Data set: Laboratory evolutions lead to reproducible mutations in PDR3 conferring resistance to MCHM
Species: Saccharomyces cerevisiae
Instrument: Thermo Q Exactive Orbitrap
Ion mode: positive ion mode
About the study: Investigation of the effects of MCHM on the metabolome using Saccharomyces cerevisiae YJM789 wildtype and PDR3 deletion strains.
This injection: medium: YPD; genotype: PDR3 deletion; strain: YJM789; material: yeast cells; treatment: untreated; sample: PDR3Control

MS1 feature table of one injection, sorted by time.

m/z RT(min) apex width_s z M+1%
162.998 3.69 1.0e6 38 - -
90.508 3.69 5.1e5 12 - -
210.933 3.69 3.6e5 34 - -
90.009 3.69 3.2e5 6 - -
128.951 3.69 1.9e5 36 - -
153.011 3.69 1.7e5 36 - -
61.049 3.69 1.4e5 12 - -
159.965 3.69 1.3e5 21 - -
169.086 3.69 1.0e5 10 - -
158.003 3.70 1.1e6 58 - -
498.231 3.70 9.0e5 6 3 80
102.038 3.70 3.5e5 4 - -
139.982 3.70 3.1e5 38 - -
278.197 3.70 2.6e5 39 - -
383.412 3.70 1.3e5 6 - -
99.081 3.70 1.2e5 37 - -
505.863 3.70 1.1e5 23 - -
245.139 3.70 8.7e4 10 - -
164.995 3.70 8.4e4 14 - -
393.917 3.70 8.2e4 11 - -
292.285 3.70 7.3e4 7 - -
273.949 3.71 6.7e5 29 - -
264.944 3.71 4.1e5 30 - -
130.967 3.71 3.5e5 39 - -
311.147 3.71 1.5e5 37 - -
378.425 3.71 1.4e5 9 - -
285.958 3.71 9.9e4 16 - -
117.935 3.71 9.2e4 22 - -
124.016 3.71 7.3e4 11 - -
236.126 3.73 3.9e5 8 3 42
276.181 3.73 2.9e5 35 - -
260.996 3.73 2.8e5 38 - -
192.004 3.73 2.1e5 32 - -
143.040 3.74 2.1e6 30 - -
91.024 3.74 7.1e5 5 - -
378.175 3.74 4.0e5 6 - -
262.173 3.74 2.3e5 45 - -
176.972 3.74 2.0e5 39 - -
102.014 3.74 1.9e5 33 - -
83.070 3.74 1.8e5 22 - -
111.024 3.74 1.7e5 18 - -
193.989 3.74 1.5e5 34 - -
205.962 3.74 1.4e5 34 - -
188.998 3.74 8.5e4 11 - -
403.233 3.74 8.2e4 6 - -
152.036 3.74 7.4e4 12 - -
285.457 3.75 4.6e5 30 - -
377.924 3.75 3.7e5 9 - -
169.998 3.75 2.5e5 37 - -
177.967 3.75 1.5e5 28 - -
330.762 3.75 1.1e5 6 - -
163.998 3.75 1.0e5 18 - -
272.951 3.75 9.4e4 21 - -
170.985 3.75 9.3e4 15 - -
236.957 3.75 9.0e4 14 - -
72.045 3.75 7.8e4 6 - -
246.398 3.77 3.5e5 7 - -
283.152 3.77 2.5e5 47 - -
328.195 3.77 2.4e5 10 3 60
211.128 3.77 2.2e5 7 - -
234.178 3.77 2.2e5 48 - -
246.649 3.77 1.7e5 6 - -
246.989 3.77 1.5e5 33 - -
125.083 3.77 1.1e5 36 - -
193.504 3.77 9.9e4 5 - -
102.020 3.77 8.4e4 9 - -
102.031 3.78 3.0e5 4 - -
274.450 3.78 1.3e5 12 - -
117.027 3.78 8.7e4 8 - -
82.023 3.79 4.0e5 11 - -
242.894 3.79 1.6e5 6 - -
200.973 3.79 7.5e4 6 - -
181.989 3.79 7.5e4 6 - -
125.530 3.81 1.1e6 13 - -
181.978 3.81 3.6e5 20 - -
251.960 3.81 2.1e5 39 - -
193.007 3.81 1.5e5 21 - -
323.523 3.81 1.2e5 6 - -
161.003 3.81 1.2e5 26 - -
126.030 3.81 1.2e5 10 - -
198.491 3.81 1.1e5 6 - -
229.144 3.81 1.0e5 39 - -
172.989 3.81 9.8e4 19 - -
181.040 3.81 9.4e4 13 - -
270.954 3.81 9.2e4 18 - -
261.170 3.82 1.5e6 96 - -
167.999 3.82 1.5e6 12 - -
116.525 3.82 1.2e6 11 - -
115.076 3.82 6.1e5 136 - -
165.983 3.82 5.9e5 32 - -
213.149 3.82 5.3e5 68 - -
137.038 3.82 4.3e5 11 - -
219.970 3.82 3.3e5 37 - -
90.009 3.82 3.3e5 14 - -
126.972 3.82 3.2e5 9 - -
140.951 3.82 2.9e5 13 - -
63.045 3.82 2.0e5 71 - -
238.928 3.82 1.8e5 32 - -
168.999 3.82 1.7e5 9 - -
118.526 3.82 1.3e5 33 - -
204.025 3.82 1.3e5 29 - -
166.955 3.82 1.1e5 14 - -
276.897 3.82 1.1e5 26 - -
305.994 3.82 9.7e4 18 - -
139.050 3.82 8.3e4 5 - -
285.965 3.82 7.9e4 10 - -
225.988 3.82 7.6e4 15 - -
253.963 3.83 1.7e5 16 - -
304.892 3.83 1.4e5 37 - -
199.133 3.83 1.4e5 34 - -
117.025 3.83 1.3e5 11 - -
122.082 3.83 1.3e5 39 - -
279.007 3.83 1.1e5 30 - -
100.040 3.83 9.7e4 19 - -
233.175 3.85 1.7e6 99 - -
91.024 3.85 6.8e5 10 - -
197.993 3.85 5.0e5 61 - -
162.046 3.85 3.9e5 31 - -
265.975 3.85 1.5e5 33 - -
281.136 3.85 1.4e5 34 - -
285.660 3.85 1.4e5 9 - -
209.999 3.85 1.1e5 16 - -
143.040 3.86 2.2e6 9 - -
199.030 3.86 1.1e6 63 - -
171.035 3.86 7.7e5 41 - -
190.993 3.86 6.7e5 43 - -
218.994 3.86 5.7e5 30 - -
90.508 3.86 4.3e5 6 - -
156.966 3.86 2.6e5 60 - -
190.999 3.86 1.9e5 24 - -
120.025 3.86 1.5e5 10 - -
211.004 3.86 1.5e5 36 - -
181.051 3.86 1.2e5 18 - -
202.510 3.86 1.1e5 8 - -
157.006 3.86 7.7e4 10 - -
199.976 3.86 7.5e4 15 - -
110.017 3.88 3.1e5 12 - -
239.390 3.88 1.6e5 3 - -
251.950 3.88 1.6e5 30 - -
307.412 3.88 1.5e5 4 - -
160.965 3.88 1.5e5 34 - -
294.462 3.88 1.4e5 28 - -
318.851 3.88 1.4e5 6 - -
198.432 3.88 1.4e5 9 - -
162.002 3.88 1.3e5 26 - -
299.913 3.88 1.1e5 19 - -
96.961 3.88 1.0e5 9 - -
225.030 3.88 9.2e4 8 - -
217.999 3.88 8.8e4 12 - -
172.994 3.88 7.7e4 6 - -
290.160 3.88 7.7e4 10 - -
214.152 3.88 7.6e4 22 - -
127.039 3.89 5.1e5 6 - -
306.191 3.89 3.3e5 43 - -
86.061 3.89 2.7e5 107 - -
129.066 3.89 1.9e5 22 - -
104.071 3.89 1.8e5 39 - -
143.034 3.89 1.8e5 26 - -
162.547 3.89 1.7e5 26 - -
129.055 3.89 1.6e5 8 - -
100.076 3.89 1.4e5 37 - -
253.953 3.89 1.1e5 15 - -
138.055 3.89 1.1e5 10 - -
115.558 3.89 9.6e4 10 - -
246.659 3.89 9.2e4 9 - -
136.076 3.89 8.9e4 26 - -
180.022 3.89 8.6e4 12 - -
126.055 3.90 1.9e5 39 - -
315.406 3.90 1.6e5 11 - -
199.996 3.90 1.2e5 11 - -
260.675 3.90 1.1e5 8 - -
197.013 3.90 9.9e4 10 - -
125.071 3.90 9.1e4 18 - -
243.102 3.92 2.1e5 64 - -
170.041 3.92 1.7e5 40 - -
209.946 3.92 1.4e5 33 - -
194.022 3.92 9.2e4 6 - -
117.028 3.92 8.4e4 8 - -
117.066 3.92 8.0e4 34 - -
280.002 3.92 8.0e4 11 - -
140.082 3.92 7.4e4 15 - -
282.911 3.92 7.3e4 21 - -
83.058 3.93 8.3e5 9 - -
342.189 3.93 1.8e5 5 - -
173.079 3.93 1.7e5 14 - -
248.148 3.93 1.4e5 19 - -
205.017 3.93 1.0e5 20 - -
141.114 3.93 7.1e4 10 - -
150.076 3.93 6.9e4 10 - -
174.076 3.93 6.9e4 5 - -
62.038 3.94 6.3e5 96 - -
194.118 3.94 5.0e5 43 - -
243.018 3.94 2.6e5 34 - -
354.717 3.94 2.3e5 5 - -
90.092 3.94 1.9e5 46 - -
85.068 3.94 1.4e5 22 - -
75.056 3.94 1.0e5 51 - -
569.381 3.94 9.6e4 6 - -
61.054 3.94 8.3e4 8 - -
103.064 3.94 7.5e4 37 - -
61.027 3.94 7.1e4 11 - -
118.050 3.94 6.7e4 16 - -
141.066 3.94 6.3e4 10 - -
84.058 3.96 1.4e6 38 - -
547.400 3.96 9.7e5 21 1 35
96.045 3.96 1.1e5 14 - -
392.288 3.96 9.2e4 20 - -
275.185 3.96 8.2e4 21 - -
85.085 3.96 7.5e4 20 - -
179.126 3.96 7.4e4 10 - -
160.079 3.96 7.4e4 16 - -
83.039 3.97 1.4e5 18 - -
295.152 3.97 8.8e4 20 - -
403.233 3.97 8.2e4 32 - -
245.138 3.97 6.7e4 21 - -
292.176 3.97 5.9e4 10 - -
158.081 3.98 6.3e4 13 - -
83.071 4.00 3.4e5 8 - -
142.939 4.00 7.7e4 10 - -
191.164 4.01 7.2e4 14 - -
155.118 4.01 6.1e4 10 - -
257.138 4.01 5.2e4 10 - -
69.071 4.02 4.8e4 6 - -
97.077 4.04 2.8e5 27 - -
183.966 4.04 5.1e4 6 - -
87.056 4.04 4.7e4 6 - -
260.150 4.04 4.4e4 5 - -
83.052 4.05 2.2e5 17 - -
196.155 4.05 9.4e4 32 - -
375.238 4.05 7.6e4 23 - -
227.164 4.05 6.5e4 26 - -
265.112 4.05 5.1e4 6 - -
171.077 4.06 9.7e4 27 - -
227.128 4.06 8.0e4 63 - -
113.071 4.06 6.1e4 10 - -
140.046 4.06 5.6e4 4 - -
268.139 4.06 4.3e4 8 - -
83.071 4.08 2.5e5 5 - -
195.138 4.08 6.1e4 25 - -
223.118 4.08 5.8e4 33 - -
83.064 4.09 1.0e6 12 - -
57.071 4.09 5.8e4 30 - -
145.097 4.09 4.8e4 15 - -
391.284 4.10 2.9e5 106 - -
83.050 4.10 2.6e5 12 - -
369.352 4.10 2.5e5 9 1 27
165.091 4.10 5.6e4 10 - -
57.070 4.10 5.3e4 36 - -
277.105 4.10 5.2e4 10 - -
382.244 4.10 5.1e4 8 - -
288.254 4.10 4.8e4 6 - -
664.458 4.10 4.7e4 11 - -
160.097 4.10 4.5e4 6 - -
255.232 4.10 4.5e4 10 - -
151.112 4.10 4.4e4 10 - -
83.072 4.12 2.0e5 6 - -
211.133 4.12 8.7e4 62 - -
253.143 4.12 6.3e4 16 - -
167.107 4.12 5.6e4 14 - -
225.149 4.12 4.7e4 7 - -
197.154 4.12 4.2e4 6 - -
213.112 4.13 6.1e4 12 - -
89.060 4.13 5.8e4 28 - -
82.973 4.13 5.6e4 10 - -
142.123 4.13 5.2e4 6 - -
125.060 4.13 4.6e4 9 - -
199.170 4.14 7.9e4 23 - -
239.164 4.14 5.4e4 19 - -
305.138 4.14 5.2e4 13 - -
127.112 4.14 5.0e4 14 - -
348.238 4.14 4.5e4 6 - -
241.144 4.16 6.4e4 30 - -
373.186 4.17 3.3e5 10 - -
275.258 4.17 1.7e5 25 - -
285.133 4.17 1.3e5 10 - -
303.290 4.17 7.1e4 13 - -
446.254 4.17 5.8e4 39 - -
237.149 4.17 5.6e4 37 - -
83.086 4.17 5.0e4 12 - -
269.138 4.17 4.9e4 10 - -
303.144 4.18 1.5e5 9 - -
120.056 4.18 6.0e4 20 - -
125.097 4.18 5.1e4 14 - -
209.154 4.18 5.1e4 12 - -
295.191 4.18 4.0e4 9 - -
83.064 4.20 8.1e5 6 - -
279.159 4.20 9.2e4 30 - -
345.154 4.20 7.9e4 8 - -
195.102 4.20 6.0e4 26 - -
131.071 4.20 5.9e4 11 - -
269.176 4.20 5.6e4 32 - -
129.128 4.20 5.5e4 14 - -
299.258 4.20 4.9e4 7 - -
419.315 4.21 6.5e4 14 - -
89.072 4.22 9.7e4 18 - -
111.081 4.22 6.4e4 39 - -
398.239 4.22 4.8e4 11 - -
59.050 4.22 4.6e4 18 - -
133.106 4.22 4.6e4 9 - -
114.074 4.24 6.9e4 18 - -
106.014 4.25 9.5e4 41 - -
195.161 4.25 5.9e4 25 - -
460.291 4.25 5.3e4 4 - -
329.196 4.25 4.2e4 6 - -
229.166 4.26 1.0e5 32 - -
89.071 4.26 9.3e4 6 - -
233.079 4.26 6.3e4 17 - -
110.522 4.29 1.4e5 9 - -
284.295 4.29 6.0e4 23 - -
322.186 4.29 5.4e4 19 - -
382.244 4.29 4.7e4 7 - -
114.103 4.30 5.4e4 14 - -
136.076 4.30 4.8e4 9 - -
112.087 4.32 2.3e6 10 - -
138.092 4.32 5.1e4 22 - -
120.081 4.34 8.1e4 55 - -
221.186 4.34 7.8e4 17 - -
265.112 4.36 5.7e4 22 - -
67.030 4.36 4.9e4 13 - -
89.072 4.37 8.4e4 30 - -
123.092 4.37 5.9e4 10 - -
268.212 4.37 5.3e4 6 - -
292.176 4.37 5.1e4 9 - -
83.064 4.38 3.5e5 16 - -
408.223 4.38 6.1e4 13 - -
537.536 4.38 6.1e4 15 - -
421.263 4.38 5.5e4 29 - -
375.238 4.38 5.0e4 3 - -
330.191 4.38 4.4e4 8 - -
681.484 4.40 6.3e4 39 - -
707.440 4.40 5.2e4 19 - -
351.294 4.41 5.2e4 5 - -
286.165 4.41 4.6e4 11 - -
558.348 4.41 4.6e4 10 - -
249.206 4.41 4.5e4 10 - -
60.046 4.42 6.4e4 14 - -
153.139 4.42 5.5e4 19 - -
153.114 4.42 5.2e4 13 - -
506.296 4.44 5.5e4 10 - -
408.296 4.45 4.8e4 8 - -
469.393 4.46 4.8e4 12 - -
127.051 4.49 5.0e4 11 - -
75.056 4.50 6.1e4 4 - -
452.322 4.50 5.5e4 9 - -
366.249 4.52 6.5e4 21 - -
239.164 4.52 5.7e4 12 - -
338.317 4.52 5.5e4 9 - -
422.290 4.52 5.0e4 5 - -
142.123 4.53 6.0e4 18 - -
404.337 4.53 5.2e4 13 - -
80.994 4.56 7.1e4 14 - -
155.129 4.57 7.0e4 25 - -
153.114 4.57 6.8e4 14 - -
169.170 4.57 6.1e4 25 - -
520.313 4.57 6.1e4 18 - -
408.223 4.57 5.6e4 22 - -
114.103 4.57 5.3e4 5 - -
126.067 4.58 5.7e4 30 - -
372.223 4.58 5.4e4 18 - -
153.139 4.58 5.4e4 22 - -
123.092 4.58 4.9e4 6 - -
291.253 4.60 5.5e4 39 - -
195.138 4.60 5.2e4 10 - -
421.263 4.61 6.9e4 11 - -
67.030 4.61 5.4e4 5 - -
61.049 4.62 1.4e5 18 - -
102.132 4.62 6.2e4 9 - -
369.226 4.62 6.0e4 56 - -
145.097 4.62 5.4e4 20 - -
504.317 4.62 4.9e4 11 - -
344.207 4.64 5.4e4 22 - -
439.382 4.64 5.0e4 8 - -
469.393 4.65 6.2e4 16 - -
480.281 4.65 5.5e4 15 - -
120.056 4.65 5.4e4 5 - -
420.296 4.65 5.1e4 6 - -
398.239 4.66 7.1e4 20 - -
384.347 4.66 6.6e4 47 - -
372.275 4.66 5.4e4 8 - -
284.295 4.66 5.3e4 21 - -
404.337 4.66 5.3e4 14 - -
117.066 4.66 4.7e4 11 - -
376.270 4.68 6.8e4 9 - -
268.212 4.68 6.0e4 14 - -
614.484 4.68 5.5e4 11 - -
243.102 4.68 5.5e4 9 - -
286.202 4.68 5.3e4 11 - -
428.249 4.68 5.1e4 14 - -
408.296 4.70 6.7e4 10 - -
155.118 4.70 5.5e4 6 - -
59.050 4.74 5.2e4 8 - -
334.338 4.77 4.6e4 5 - -
72.045 4.78 5.7e4 8 - -
89.060 4.78 5.6e4 8 - -
270.191 4.78 5.6e4 6 - -
231.252 4.78 5.3e4 10 - -
466.410 4.78 4.8e4 7 - -
61.048 4.80 1.2e5 12 - -
275.278 4.80 6.2e4 8 - -
226.180 4.81 6.7e4 6 - -
681.484 4.81 5.9e4 11 - -
291.253 4.81 5.5e4 10 - -
382.316 4.81 5.1e4 10 - -
734.469 4.82 6.9e4 22 - -
372.275 4.86 5.4e4 10 - -
289.238 4.93 8.0e4 49 - -
558.348 4.93 5.6e4 9 - -
584.473 4.93 5.2e4 5 - -
